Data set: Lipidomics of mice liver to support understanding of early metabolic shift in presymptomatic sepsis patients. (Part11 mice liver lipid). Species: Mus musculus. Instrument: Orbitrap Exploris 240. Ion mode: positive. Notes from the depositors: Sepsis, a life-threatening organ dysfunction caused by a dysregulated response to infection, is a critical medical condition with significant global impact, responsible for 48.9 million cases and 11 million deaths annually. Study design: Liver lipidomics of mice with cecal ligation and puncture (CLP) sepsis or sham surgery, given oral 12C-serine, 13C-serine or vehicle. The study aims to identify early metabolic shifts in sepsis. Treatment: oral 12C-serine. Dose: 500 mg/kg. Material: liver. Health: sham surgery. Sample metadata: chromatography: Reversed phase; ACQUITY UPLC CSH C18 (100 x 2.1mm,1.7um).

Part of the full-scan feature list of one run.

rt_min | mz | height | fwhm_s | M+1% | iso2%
1.14 | 547.316 | 1.3e5 | 3 | - | -
1.14 | 738.963 | 1.1e5 | 4 | 77 | -
1.16 | 349.295 | 3.2e5 | 4 | 24 | -
1.16 | 644.495 | 2.5e5 | 5 | 35 | -
1.16 | 366.321 | 1.8e5 | 5 | 24 | -
1.17 | 318.300 | 1.4e5 | 3 | - | -
1.17 | 630.308 | 1.2e5 | 3 | - | -
1.18 | 600.468 | 2.5e5 | 7 | 39 | 8
1.18 | 305.269 | 1.5e5 | 4 | 18 | -
1.19 | 428.352 | 2.1e5 | 3 | 29 | -
1.19 | 366.337 | 1.3e5 | 3 | - | -
1.20 | 556.442 | 2.6e5 | 7 | 36 | -
1.21 | 508.340 | 2.9e5 | 5 | 27 | -
1.21 | 412.863 | 1.2e5 | 31 | - | -
1.22 | 504.309 | 4.1e5 | 4 | 25 | -
1.22 | 301.216 | 1.3e5 | 4 | - | -
1.23 | 300.290 | 1.1e6 | 3 | 22 | -
1.23 | 302.224 | 2.5e5 | 4 | - | -
1.23 | 528.309 | 1.3e5 | 4 | - | -
1.24 | 458.348 | 1.7e5 | 4 | 35 | -
1.27 | 414.321 | 2.9e5 | 4 | 24 | -
1.27 | 397.295 | 1.3e5 | 3 | - | -
1.28 | 284.331 | 1.7e5 | 4 | 21 | -
1.28 | 475.298 | 1.4e5 | 3 | - | -
1.28 | 548.386 | 1.3e5 | 4 | - | -
1.28 | 492.325 | 1.3e5 | 4 | - | -
1.28 | 923.571 | 1.3e5 | 5 | 114 | -
1.29 | 330.337 | 6.1e5 | 3 | 21 | -
1.29 | 616.050 | 1.8e5 | 5 | 118 | -
1.30 | 370.295 | 5.8e5 | 5 | - | -
1.30 | 572.371 | 4.0e5 | 5 | 35 | -
1.30 | 227.128 | 2.0e5 | 3 | - | -
1.30 | 398.327 | 2.0e5 | 3 | - | -
1.30 | 426.358 | 1.5e5 | 3 | - | -
1.31 | 298.347 | 2.3e5 | 3 | - | -
1.31 | 293.248 | 1.9e5 | 7 | - | -
1.31 | 207.174 | 1.7e5 | 2 | - | -
1.32 | 400.342 | 1.9e5 | 3 | - | -
1.32 | 380.337 | 1.5e5 | 5 | - | -
1.32 | 363.310 | 1.3e5 | 7 | - | -
1.33 | 442.368 | 9.3e5 | 3 | 32 | -
1.33 | 544.338 | 6.6e5 | 4 | 43 | -
1.33 | 580.360 | 4.3e5 | 4 | 40 | -
1.33 | 371.241 | 2.4e5 | 9 | - | -
1.33 | 684.274 | 2.2e5 | 3 | - | -
1.33 | 538.309 | 2.0e5 | 4 | - | -
1.33 | 658.510 | 1.5e5 | 15 | - | -
1.33 | 698.439 | 1.2e5 | 9 | - | -
1.34 | 606.295 | 1.1e6 | 3 | 30 | -
1.34 | 1015.630 | 1.0e6 | 3 | 60 | -
1.34 | 650.264 | 6.9e5 | 3 | 25 | -
1.34 | 478.330 | 4.7e5 | 3 | - | -
1.34 | 515.313 | 3.4e5 | 2 | - | -
1.34 | 650.439 | 3.4e5 | 3 | - | -
1.34 | 203.086 | 3.3e5 | 6 | - | -
1.34 | 648.343 | 2.9e5 | 3 | - | -
1.34 | 602.274 | 2.8e5 | 4 | - | -
1.34 | 991.673 | 2.7e5 | 3 | - | -
1.34 | 622.271 | 2.6e5 | 3 | - | -
1.34 | 302.305 | 2.4e5 | 3 | - | -
1.34 | 648.279 | 2.3e5 | 3 | - | -
1.34 | 429.089 | 2.3e5 | 4 | - | -
1.34 | 710.250 | 2.2e5 | 3 | - | -
1.34 | 674.439 | 2.2e5 | 7 | - | -
1.34 | 600.468 | 2.1e5 | 5 | - | -
1.34 | 632.253 | 1.9e5 | 5 | - | -
1.34 | 317.247 | 1.9e5 | 4 | - | -
1.34 | 716.266 | 1.8e5 | 5 | - | -
1.34 | 564.315 | 1.7e5 | 4 | - | -
1.34 | 586.309 | 1.7e5 | 5 | - | -
1.34 | 354.285 | 1.7e5 | 5 | - | -
1.34 | 570.264 | 1.7e5 | 4 | - | -
1.34 | 255.944 | 1.4e5 | 63 | - | -
1.34 | 227.447 | 1.3e5 | 5 | - | -
1.34 | 702.214 | 1.1e5 | 8 | - | -
1.35 | 594.376 | 5.1e5 | 6 | 32 | -
1.35 | 225.132 | 2.0e5 | 67 | - | -
1.35 | 596.224 | 1.8e5 | 4 | - | -
1.35 | 227.451 | 1.1e5 | 4 | - | -
1.35 | 251.047 | 1.1e5 | 7 | - | -
1.37 | 309.242 | 1.9e5 | 6 | - | -
1.37 | 267.647 | 1.2e5 | 6 | - | -
1.37 | 660.489 | 1.2e5 | 5 | - | -
1.38 | 526.431 | 2.5e5 | 17 | 43 | -
1.38 | 460.270 | 1.1e5 | 15 | - | -
1.39 | 426.358 | 9.0e5 | 4 | 28 | -
1.39 | 270.316 | 3.5e5 | 3 | 26 | -
1.39 | 614.484 | 1.9e5 | 15 | 33 | -
1.39 | 402.358 | 1.2e5 | 8 | - | -
1.40 | 512.416 | 3.4e5 | 3 | 37 | -
1.40 | 219.174 | 2.9e5 | 3 | - | -
1.40 | 667.350 | 1.6e5 | 3 | - | -
1.41 | 224.128 | 1.0e6 | 365 | - | -
1.41 | 528.392 | 6.1e5 | 4 | - | -
1.41 | 476.275 | 4.4e5 | 4 | 17 | -
1.41 | 436.282 | 4.1e5 | 3 | 23 | -
1.41 | 660.307 | 2.8e5 | 3 | 28 | -
1.41 | 538.245 | 2.6e5 | 4 | - | -
1.41 | 298.082 | 2.3e5 | 3 | - | -
1.41 | 551.381 | 2.1e5 | 3 | - | -
